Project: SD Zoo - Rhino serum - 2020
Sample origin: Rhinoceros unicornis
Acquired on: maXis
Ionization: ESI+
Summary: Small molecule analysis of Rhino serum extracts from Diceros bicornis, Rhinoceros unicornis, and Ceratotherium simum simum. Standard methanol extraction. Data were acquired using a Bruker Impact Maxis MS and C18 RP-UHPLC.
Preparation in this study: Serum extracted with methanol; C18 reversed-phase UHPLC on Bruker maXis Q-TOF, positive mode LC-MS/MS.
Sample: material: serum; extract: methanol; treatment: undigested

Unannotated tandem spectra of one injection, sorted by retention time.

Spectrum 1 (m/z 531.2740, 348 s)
#1 91.0546 [5]
#2 108.0884 [2]
#3 111.0439 [3]
#4 119.0062 [2]
#5 119.0859 [100]
#6 120.0897 [12]
#7 123.0411 [2]
#8 123.0773 [2]
#9 133.0649 [13]
#10 135.0798 [6]
#11 199.1091 [2]
#12 223.0941 [3]
#13 263.1274 [8]
#14 437.1935 [20]
#15 438.1983 [2]

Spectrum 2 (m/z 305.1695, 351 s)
#1 91.0547 [2]
#2 107.0747 [3]
#3 133.0772 [4]
#4 163.0341 [6]
#5 164.0405 [100]
#6 165.0479 [100]
#7 166.0477 [12]
#8 167.0427 [2]
#9 249.1216 [2]
#10 305.1660 [47]

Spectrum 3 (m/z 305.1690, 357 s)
#1 84.9620 [5]
#2 123.1198 [6]
#3 131.0596 [6]
#4 132.0701 [5]
#5 164.0417 [83]
#6 165.0494 [100]
#7 166.0525 [14]
#8 167.0491 [6]
#9 189.0534 [5]
#10 303.3118 [8]
#11 305.1689 [53]

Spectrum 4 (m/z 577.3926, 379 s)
#1 197.0784 [5]
#2 557.2814 [3]
#3 577.3948 [100]

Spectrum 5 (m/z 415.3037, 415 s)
#1 119.0851 [4]
#2 123.0423 [4]
#3 223.0974 [5]
#4 413.2069 [4]
#5 415.3033 [100]

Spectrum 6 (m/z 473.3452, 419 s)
#1 119.0859 [4]
#2 123.0423 [4]
#3 137.0554 [3]
#4 179.0232 [4]
#5 197.0359 [3]
#6 311.1566 [6]
#7 470.7872 [3]
#8 473.3452 [100]

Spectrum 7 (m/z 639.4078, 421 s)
#1 137.0584 [4]
#2 179.1053 [2]
#3 181.0813 [2]
#4 193.0838 [2]
#5 195.0987 [3]
#6 277.1404 [2]
#7 339.2185 [2]
#8 345.2355 [3]
#9 553.2963 [3]
#10 636.4305 [2]
#11 637.3619 [2]
#12 639.4081 [100]

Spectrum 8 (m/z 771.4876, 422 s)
#1 221.1172 [6]
#2 309.1735 [4]
#3 771.4854 [100]

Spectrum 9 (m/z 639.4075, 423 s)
#1 137.0577 [1]
#2 164.9191 [1]
#3 209.0801 [1]
#4 211.0943 [1]
#5 251.1250 [1]
#6 345.2435 [1]
#7 357.2326 [2]
#8 639.4088 [100]

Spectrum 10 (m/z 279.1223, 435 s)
#1 106.0669 [6]
#2 131.0636 [5]
#3 132.0667 [4]
#4 163.0306 [22]
#5 164.0405 [100]
#6 165.0475 [26]
#7 166.0390 [9]
#8 167.0398 [4]
#9 187.1147 [6]
#10 215.1424 [11]
#11 217.1629 [6]
#12 247.1143 [4]

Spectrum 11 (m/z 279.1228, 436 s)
#1 106.0658 [4]
#2 109.1022 [4]
#3 111.0415 [4]
#4 163.0325 [18]
#5 164.0398 [100]
#6 165.0476 [28]
#7 166.0452 [3]
#8 167.0428 [5]
#9 187.1122 [5]
#10 215.1436 [12]
#11 216.1495 [4]
#12 217.1582 [4]

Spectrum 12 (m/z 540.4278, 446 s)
#1 102.0927 [8]
#2 123.0455 [5]
#3 123.1158 [21]
#4 124.1213 [4]
#5 174.1261 [6]
#6 179.1056 [4]
#7 193.0848 [4]
#8 195.0990 [4]
#9 237.1083 [5]
#10 253.0976 [4]
#11 283.2631 [29]
#12 284.2638 [9]
#13 300.2869 [5]
#14 340.3214 [100]
#15 341.3268 [26]
#16 353.1932 [6]
#17 366.3336 [6]
#18 540.4285 [24]

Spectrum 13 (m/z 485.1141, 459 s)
#1 80.9479 [11]
#2 111.0794 [11]
#3 121.1031 [13]
#4 123.0404 [11]
#5 137.0559 [11]
#6 181.0833 [15]
#7 221.1199 [18]
#8 237.1101 [28]
#9 239.0907 [13]
#10 251.0919 [18]
#11 295.1559 [20]
#12 296.1610 [12]
#13 483.2458 [11]
#14 485.1115 [100]

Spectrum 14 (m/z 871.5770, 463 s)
#1 123.0425 [11]
#2 181.0830 [6]
#3 251.1274 [5]
#4 343.2314 [6]
#5 871.5732 [100]

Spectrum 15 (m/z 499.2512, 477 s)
#1 123.0410 [100]
#2 123.0797 [42]
#3 137.0572 [64]
#4 177.0902 [41]
#5 181.0842 [45]
#6 193.0830 [52]
#7 195.1000 [61]
#8 197.0780 [55]
#9 237.1090 [47]
#10 251.1271 [47]
#11 255.1264 [51]
#12 267.1247 [47]
#13 293.1332 [57]
#14 311.1489 [46]
#15 497.2746 [60]
#16 497.3439 [58]

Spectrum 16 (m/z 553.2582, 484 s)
#1 123.0808 [3]
#2 181.0835 [3]
#3 197.0789 [3]
#4 209.0761 [4]
#5 237.1107 [5]
#6 265.1055 [4]
#7 295.1467 [3]
#8 309.1286 [3]
#9 335.1487 [3]
#10 351.1702 [3]
#11 419.1797 [6]
#12 420.1897 [4]
#13 550.3401 [4]
#14 550.6256 [10]
#15 551.2820 [4]
#16 551.6187 [3]
#17 553.2578 [100]

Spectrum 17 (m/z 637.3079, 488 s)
#1 137.0594 [4]
#2 147.1184 [5]
#3 197.0765 [6]
#4 237.1099 [6]
#5 239.0475 [7]
#6 295.1536 [7]
#7 337.0256 [31]
#8 338.0266 [5]
#9 393.0857 [35]
#10 394.0881 [8]
#11 469.1192 [5]
#12 519.2576 [4]
#13 525.1793 [51]
#14 526.1780 [10]
#15 581.2415 [100]
#16 582.2462 [33]
#17 583.2563 [6]
#18 637.3026 [31]

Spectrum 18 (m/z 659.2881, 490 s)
#1 123.0396 [5]
#2 181.0850 [4]
#3 195.0622 [3]
#4 209.0841 [3]
#5 267.1212 [3]
#6 297.1356 [4]
#7 341.1600 [4]
#8 353.1925 [3]
#9 379.1324 [3]
#10 391.1746 [4]
#11 659.2896 [100]

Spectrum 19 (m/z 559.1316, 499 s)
#1 123.0419 [6]
#2 132.9877 [4]
#3 137.0556 [3]
#4 165.0491 [4]
#5 181.0847 [8]
#6 195.0996 [6]
#7 197.0820 [4]
#8 223.0566 [3]
#9 225.0644 [4]
#10 237.1093 [5]
#11 253.1402 [4]
#12 294.1428 [3]
#13 301.2060 [4]
#14 311.1441 [6]
#15 329.1564 [3]
#16 362.0336 [3]
#17 557.4369 [3]
#18 559.1288 [100]

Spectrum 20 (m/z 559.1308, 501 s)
#1 111.0788 [5]
#2 123.0425 [11]
#3 124.0887 [4]
#4 137.0571 [8]
#5 181.0831 [7]
#6 197.0823 [4]
#7 211.0930 [5]
#8 221.1160 [6]
#9 223.0965 [5]
#10 237.1098 [7]
#11 239.1253 [7]
#12 253.1045 [4]
#13 287.0061 [6]
#14 296.1557 [5]
#15 311.1448 [6]
#16 367.2081 [5]
#17 557.2851 [6]
#18 559.1329 [100]

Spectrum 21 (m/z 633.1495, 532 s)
#1 123.0434 [8]
#2 137.0570 [3]
#3 181.0854 [4]
#4 184.8881 [4]
#5 195.1014 [4]
#6 197.0782 [9]
#7 217.0415 [3]
#8 223.0676 [3]
#9 235.1232 [3]
#10 237.1092 [5]
#11 287.0124 [4]
#12 291.1512 [5]
#13 295.1135 [3]
#14 311.1462 [5]
#15 323.0995 [3]
#16 329.1570 [11]
#17 357.0659 [9]
#18 633.1469 [100]

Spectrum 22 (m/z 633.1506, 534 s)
#1 123.0436 [5]
#2 137.0603 [2]
#3 181.0835 [3]
#4 193.0813 [3]
#5 195.0993 [6]
#6 197.0806 [7]
#7 237.1117 [3]
#8 237.1454 [3]
#9 253.1456 [2]
#10 255.1231 [2]
#11 287.0081 [3]
#12 329.1577 [3]
#13 356.0718 [4]
#14 357.0641 [3]
#15 360.0188 [3]
#16 361.0203 [3]
#17 631.4537 [3]
#18 633.1497 [100]

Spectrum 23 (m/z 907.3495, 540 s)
#1 123.0428 [1]
#2 181.0819 [1]
#3 197.0783 [1]
#4 237.1208 [1]
#5 515.1907 [1]
#6 587.5587 [1]
#7 907.3512 [100]

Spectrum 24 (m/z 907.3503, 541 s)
#1 886.3722 [1]
#2 887.3785 [1]
#3 907.3502 [100]

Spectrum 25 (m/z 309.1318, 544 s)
#1 85.1038 [56]
#2 88.0755 [79]
#3 97.0650 [46]
#4 100.0770 [58]
#5 102.0924 [100]
#6 116.1073 [66]
#7 123.0436 [40]
#8 130.1247 [59]
#9 135.1190 [41]
#10 137.1325 [66]
#11 193.0879 [42]
#12 218.8672 [54]
#13 221.1132 [88]
#14 237.1089 [71]
#15 250.1087 [41]
#16 251.1246 [62]
#17 307.1479 [76]
#18 309.1342 [48]

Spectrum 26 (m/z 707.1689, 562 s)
#1 123.0312 [2]
#2 179.0661 [2]
#3 181.0850 [2]
#4 197.0770 [2]
#5 221.1146 [2]
#6 255.1146 [2]
#7 267.1241 [2]
#8 295.1126 [2]
#9 295.1524 [3]
#10 301.0554 [2]
#11 309.1641 [2]
#12 311.1472 [2]
#13 325.1596 [2]
#14 355.0642 [2]
#15 357.0651 [4]
#16 361.0255 [3]
#17 421.2141 [2]
#18 707.1683 [100]

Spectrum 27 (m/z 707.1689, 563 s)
#1 123.0413 [6]
#2 181.0842 [3]
#3 224.0667 [2]
#4 237.1112 [2]
#5 239.0892 [3]
#6 251.1285 [2]
#7 253.1008 [3]
#8 295.1560 [3]
#9 311.1582 [2]
#10 355.0700 [4]
#11 356.0750 [3]
#12 357.0705 [3]
#13 357.1506 [2]
#14 369.1884 [2]
#15 371.1059 [2]
#16 421.2245 [2]
#17 705.3828 [2]
#18 707.1685 [100]

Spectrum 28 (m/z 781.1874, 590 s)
#1 123.0404 [3]
#2 137.0573 [3]
#3 181.0820 [3]
#4 197.0791 [4]
#5 209.0811 [3]
#6 211.0948 [2]
#7 237.1122 [4]
#8 299.0617 [3]
#9 342.0223 [2]
#10 355.0642 [4]
#11 356.0724 [7]
#12 357.0663 [4]
#13 357.1536 [2]
#14 359.0357 [3]
#15 362.0244 [2]
#16 369.1910 [2]
#17 381.1785 [2]
#18 781.1865 [100]

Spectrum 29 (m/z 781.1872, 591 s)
#1 123.0439 [4]
#2 137.0573 [6]
#3 181.0801 [4]
#4 193.0853 [6]
#5 195.0987 [6]
#6 197.0784 [5]
#7 209.0777 [9]
#8 237.1076 [5]
#9 297.0854 [4]
#10 351.1747 [7]
#11 356.0668 [4]
#12 371.0992 [4]
#13 373.0920 [7]
#14 385.1799 [4]
#15 401.1807 [4]
#16 425.2166 [4]
#17 779.5255 [4]
#18 781.1882 [100]

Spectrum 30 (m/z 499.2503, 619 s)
#1 123.0422 [43]
#2 137.0568 [29]
#3 179.0688 [22]
#4 179.1051 [23]
#5 181.0857 [24]
#6 193.0846 [29]
#7 195.0997 [46]
#8 197.0789 [25]
#9 223.0941 [25]
#10 235.1310 [21]
#11 237.1100 [100]
#12 251.0929 [20]
#13 251.1244 [30]
#14 295.1508 [25]
#15 309.1670 [23]
#16 311.1481 [22]
#17 497.2401 [25]
#18 497.2658 [24]
